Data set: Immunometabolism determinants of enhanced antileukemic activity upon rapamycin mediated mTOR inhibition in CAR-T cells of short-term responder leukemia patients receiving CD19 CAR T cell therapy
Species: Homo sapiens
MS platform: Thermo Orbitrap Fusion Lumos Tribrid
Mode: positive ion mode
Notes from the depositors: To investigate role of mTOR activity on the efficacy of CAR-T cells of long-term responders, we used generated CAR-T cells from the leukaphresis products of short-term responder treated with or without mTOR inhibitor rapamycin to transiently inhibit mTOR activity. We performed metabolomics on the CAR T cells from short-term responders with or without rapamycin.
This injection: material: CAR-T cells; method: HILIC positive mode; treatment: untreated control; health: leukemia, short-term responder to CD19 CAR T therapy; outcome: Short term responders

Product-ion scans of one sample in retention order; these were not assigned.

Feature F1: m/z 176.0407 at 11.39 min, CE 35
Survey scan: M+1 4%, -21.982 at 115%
118.0861 / 999, 134.0187 / 730, 62.9815 / 546, 73.9589 / 438, 86.9927 / 344, 52.0625 / 341

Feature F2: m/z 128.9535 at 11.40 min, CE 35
62.9816 / 999, 128.9534 / 965, 44.0494 / 812, 87.0916 / 748, 111.0913 / 489, 42.0338 / 456, 68.0493 / 400, 70.0649 / 355, 59.0602 / 328, 118.8392 / 291

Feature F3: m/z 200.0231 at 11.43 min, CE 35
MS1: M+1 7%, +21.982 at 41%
116.9716 / 999, 50.7257 / 975, 50.7245 / 749, 98.9751 / 738, 74.0963 / 696, 194.3427 / 577, 65.8768 / 570, 59.5997 / 484, 129.6251 / 478, 62.2074 / 471, 130.4703 / 460, 57.3726 / 449, 72.5929 / 445, 71.4414 / 423

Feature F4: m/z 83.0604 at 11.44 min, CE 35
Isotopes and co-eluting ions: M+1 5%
42.0337 / 999

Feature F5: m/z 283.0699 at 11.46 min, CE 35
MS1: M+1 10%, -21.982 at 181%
283.0701 / 999, 69.8834 / 291, 77.9605 / 285, 71.9021 / 268

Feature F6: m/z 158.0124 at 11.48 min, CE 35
58.0649 / 999, 57.0697 / 248, 102.0911 / 140, 71.9862 / 111

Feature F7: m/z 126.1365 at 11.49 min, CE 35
62.0885 / 999, 44.0495 / 590, 63.8932 / 499

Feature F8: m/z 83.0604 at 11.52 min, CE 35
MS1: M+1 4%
42.0337 / 999

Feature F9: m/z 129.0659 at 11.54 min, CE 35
129.0660 / 999, 111.0917 / 36, 124.5211 / 15

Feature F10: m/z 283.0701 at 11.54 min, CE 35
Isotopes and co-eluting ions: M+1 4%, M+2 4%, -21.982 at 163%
283.0696 / 999, 263.1967 / 360, 164.9301 / 353, 228.8164 / 352, 240.2409 / 348, 61.9439 / 293

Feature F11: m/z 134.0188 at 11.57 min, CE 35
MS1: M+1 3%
134.0184 / 999, 79.0521 / 448, 73.0490 / 438, 44.0494 / 406

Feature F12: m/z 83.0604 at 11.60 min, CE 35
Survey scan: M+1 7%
42.0337 / 999

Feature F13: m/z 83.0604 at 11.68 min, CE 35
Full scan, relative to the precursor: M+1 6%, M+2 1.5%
42.0337 / 999

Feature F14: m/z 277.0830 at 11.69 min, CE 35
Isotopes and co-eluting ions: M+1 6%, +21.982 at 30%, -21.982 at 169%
147.1125 / 999, 169.0946 / 584, 224.9334 / 543, 216.1029 / 524, 121.0201 / 505, 92.0748 / 483, 129.1633 / 454, 218.2698 / 437

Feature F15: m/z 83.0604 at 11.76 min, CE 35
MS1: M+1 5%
42.0337 / 999

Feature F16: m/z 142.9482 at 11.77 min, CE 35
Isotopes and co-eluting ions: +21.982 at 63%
61.0282 / 999, 43.0177 / 449, 42.0337 / 133, 77.9654 / 45

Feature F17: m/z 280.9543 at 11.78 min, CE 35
104.9922 / 999, 104.1069 / 519, 180.9135 / 385, 211.1683 / 381, 262.0016 / 351, 184.8758 / 350, 80.0170 / 344, 148.8810 / 325, 79.0862 / 319, 48.9224 / 315, 54.9655 / 302, 70.9770 / 298, 108.1021 / 278

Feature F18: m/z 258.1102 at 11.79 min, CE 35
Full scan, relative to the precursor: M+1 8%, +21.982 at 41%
104.1068 / 999, 124.9996 / 221, 86.0962 / 194, 60.0806 / 70, 184.0732 / 57, 258.1101 / 37, 98.9840 / 29

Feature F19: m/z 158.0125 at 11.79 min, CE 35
58.0650 / 999, 57.0698 / 270, 140.9233 / 117, 83.9289 / 108

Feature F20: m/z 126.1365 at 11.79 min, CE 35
62.0886 / 999, 45.0295 / 733, 47.9963 / 574

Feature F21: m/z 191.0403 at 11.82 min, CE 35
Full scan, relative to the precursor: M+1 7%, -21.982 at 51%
191.0403 / 999, 92.1278 / 430, 62.9817 / 402, 99.9928 / 381, 56.9047 / 361, 63.0279 / 299

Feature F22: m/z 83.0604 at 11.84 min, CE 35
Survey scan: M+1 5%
42.0337 / 999

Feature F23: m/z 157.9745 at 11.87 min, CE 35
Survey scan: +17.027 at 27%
58.0649 / 999, 66.0090 / 121

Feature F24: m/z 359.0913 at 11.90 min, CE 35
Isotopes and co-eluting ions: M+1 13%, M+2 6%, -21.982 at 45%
191.0402 / 999, 173.0296 / 57, 98.9751 / 33, 59.0603 / 24, 192.0438 / 21

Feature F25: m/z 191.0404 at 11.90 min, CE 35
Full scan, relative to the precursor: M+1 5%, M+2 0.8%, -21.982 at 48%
191.0401 / 999, 62.9815 / 397, 99.9929 / 135, 120.0026 / 83

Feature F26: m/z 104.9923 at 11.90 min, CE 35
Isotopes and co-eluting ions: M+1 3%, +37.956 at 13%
64.0156 / 999, 44.0494 / 242, 60.0806 / 157, 56.9134 / 120

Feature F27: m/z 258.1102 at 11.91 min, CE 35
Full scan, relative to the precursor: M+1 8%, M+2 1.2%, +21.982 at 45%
104.1068 / 999, 124.9996 / 209, 86.0962 / 186, 60.0806 / 64, 184.0731 / 51, 258.1099 / 39, 98.9840 / 27

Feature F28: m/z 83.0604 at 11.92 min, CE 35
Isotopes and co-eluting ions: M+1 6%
42.0337 / 999

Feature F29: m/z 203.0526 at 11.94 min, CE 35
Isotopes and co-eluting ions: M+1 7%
120.9646 / 999, 61.9276 / 377, 179.9782 / 279, 100.1119 / 179, 78.0461 / 140, 75.0848 / 133, 186.7769 / 116, 73.0728 / 114

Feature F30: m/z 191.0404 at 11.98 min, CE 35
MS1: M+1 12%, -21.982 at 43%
99.9927 / 999, 62.9815 / 828, 191.0398 / 687, 112.9118 / 539, 44.0493 / 496, 56.0322 / 496

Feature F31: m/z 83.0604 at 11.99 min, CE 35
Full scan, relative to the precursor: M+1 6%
42.0337 / 999

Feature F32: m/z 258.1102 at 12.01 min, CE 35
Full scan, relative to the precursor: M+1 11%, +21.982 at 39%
104.1068 / 999, 124.9996 / 234, 86.0962 / 179, 60.0806 / 60, 184.0732 / 46, 258.1098 / 41, 98.9839 / 21

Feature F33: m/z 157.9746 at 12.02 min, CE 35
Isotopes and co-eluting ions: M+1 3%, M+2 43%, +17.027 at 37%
58.0649 / 999, 57.0698 / 216, 60.0116 / 95

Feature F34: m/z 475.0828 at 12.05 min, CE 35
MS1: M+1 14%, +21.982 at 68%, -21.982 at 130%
260.0269 / 999, 198.9741 / 519, 167.9795 / 238, 59.0602 / 41, 216.9847 / 31, 261.0884 / 29, 185.9900 / 28, 124.9372 / 21, 261.0306 / 21

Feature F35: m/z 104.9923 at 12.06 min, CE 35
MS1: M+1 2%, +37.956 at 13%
64.0156 / 999, 86.0081 / 160, 50.9609 / 158, 51.9431 / 152

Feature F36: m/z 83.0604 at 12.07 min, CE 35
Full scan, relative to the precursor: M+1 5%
42.0337 / 999

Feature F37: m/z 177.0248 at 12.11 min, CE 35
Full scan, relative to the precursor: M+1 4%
177.0244 / 999, 62.9815 / 645, 76.9566 / 472, 134.0960 / 394, 159.9977 / 375, 159.0137 / 325, 117.9874 / 322, 71.0685 / 263, 45.0334 / 194, 70.0649 / 186, 44.0494 / 174, 169.8641 / 167

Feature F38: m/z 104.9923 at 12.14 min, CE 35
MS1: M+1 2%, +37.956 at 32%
64.0156 / 999, 61.0130 / 131, 43.9909 / 122

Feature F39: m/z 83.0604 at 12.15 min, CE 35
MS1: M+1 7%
42.0337 / 999

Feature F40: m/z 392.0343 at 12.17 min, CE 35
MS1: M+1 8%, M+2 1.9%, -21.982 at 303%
124.9373 / 999, 392.0338 / 137, 142.9480 / 97, 290.0860 / 63, 374.0234 / 62, 256.9794 / 29, 180.0253 / 26

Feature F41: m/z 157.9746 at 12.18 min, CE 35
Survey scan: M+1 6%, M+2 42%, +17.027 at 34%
58.0650 / 999, 57.0699 / 155, 85.0645 / 102, 81.8798 / 101

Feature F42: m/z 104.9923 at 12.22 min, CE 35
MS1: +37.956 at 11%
64.0156 / 999, 50.7247 / 246, 95.0488 / 196, 50.0683 / 187, 54.1969 / 179, 99.3248 / 162, 78.5334 / 159, 41.2634 / 158, 67.8179 / 152, 68.7437 / 143

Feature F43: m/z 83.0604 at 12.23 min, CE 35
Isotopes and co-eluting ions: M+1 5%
42.0337 / 999

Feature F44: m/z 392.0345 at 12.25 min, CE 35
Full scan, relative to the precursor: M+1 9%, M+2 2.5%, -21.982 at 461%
124.9372 / 999, 392.0340 / 163, 142.9479 / 75, 374.0232 / 70, 290.0858 / 69

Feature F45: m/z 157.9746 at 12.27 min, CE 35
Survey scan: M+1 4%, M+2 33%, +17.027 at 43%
58.0650 / 999, 57.0697 / 330, 42.0234 / 146, 58.0635 / 133

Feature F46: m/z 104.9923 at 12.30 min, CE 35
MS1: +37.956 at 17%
64.0156 / 999, 88.0756 / 193, 44.9045 / 180, 48.0336 / 174

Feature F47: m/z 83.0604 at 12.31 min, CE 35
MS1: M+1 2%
42.0337 / 999

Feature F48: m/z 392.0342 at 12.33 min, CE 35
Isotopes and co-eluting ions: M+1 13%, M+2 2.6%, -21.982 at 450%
124.9372 / 999, 392.0342 / 135, 142.9477 / 101, 221.0958 / 51, 290.0856 / 45, 256.9803 / 37, 164.9295 / 35, 149.0231 / 30, 374.0228 / 26, 124.9706 / 21, 173.8827 / 21

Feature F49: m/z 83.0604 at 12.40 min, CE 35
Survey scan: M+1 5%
42.0337 / 999

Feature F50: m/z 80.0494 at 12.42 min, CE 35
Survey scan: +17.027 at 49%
62.0979 / 999, 80.0493 / 981, 62.0885 / 410, 44.0463 / 266, 76.3961 / 186, 74.8378 / 181, 59.4460 / 174, 73.8175 / 171, 52.2827 / 164, 46.7562 / 161

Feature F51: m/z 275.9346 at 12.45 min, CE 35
149.6031 / 999, 149.6155 / 878, 149.5929 / 870, 149.6392 / 850, 268.7525 / 755, 99.3742 / 729, 251.6770 / 698, 184.3090 / 689, 49.0508 / 679, 215.5806 / 661, 125.1329 / 650, 76.8598 / 647, 72.6151 / 641, 58.7896 / 640

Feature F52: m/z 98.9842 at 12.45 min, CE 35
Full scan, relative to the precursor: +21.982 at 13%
98.9839 / 999, 43.0177 / 36, 53.0401 / 18, 58.0634 / 18, 81.9926 / 16

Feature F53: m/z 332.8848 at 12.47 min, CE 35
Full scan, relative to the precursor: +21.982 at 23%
119.0852 / 999, 101.0165 / 977, 84.0443 / 819, 91.0541 / 464, 149.0597 / 430, 152.8796 / 360, 130.0497 / 353, 186.7972 / 336, 137.9899 / 300, 69.8928 / 281

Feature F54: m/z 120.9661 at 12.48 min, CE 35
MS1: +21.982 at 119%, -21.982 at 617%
104.0574 / 999, 95.0490 / 546, 79.0541 / 482, 40.0042 / 466, 119.0857 / 462, 95.8720 / 444, 96.1040 / 381, 104.0038 / 378

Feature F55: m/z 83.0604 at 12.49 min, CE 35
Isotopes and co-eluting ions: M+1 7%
42.0337 / 999

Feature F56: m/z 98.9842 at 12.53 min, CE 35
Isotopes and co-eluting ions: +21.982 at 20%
98.9839 / 999, 43.0178 / 33, 62.9628 / 18, 64.9205 / 15, 95.0274 / 13

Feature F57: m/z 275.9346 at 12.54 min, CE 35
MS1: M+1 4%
147.0761 / 999, 84.0443 / 873, 93.8816 / 389, 184.0813 / 362

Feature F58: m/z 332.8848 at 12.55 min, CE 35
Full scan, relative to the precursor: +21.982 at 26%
101.0165 / 999, 84.0442 / 573, 91.0539 / 515, 119.0853 / 394, 250.8794 / 384, 140.1675 / 336, 74.9202 / 322, 53.0043 / 318, 161.8952 / 299

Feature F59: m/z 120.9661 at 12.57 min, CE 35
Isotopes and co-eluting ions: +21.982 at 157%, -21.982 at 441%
95.0489 / 999, 104.0574 / 896, 79.0539 / 672, 62.0394 / 537, 66.0706 / 495

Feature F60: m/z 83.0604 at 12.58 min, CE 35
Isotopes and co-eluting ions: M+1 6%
42.0337 / 999
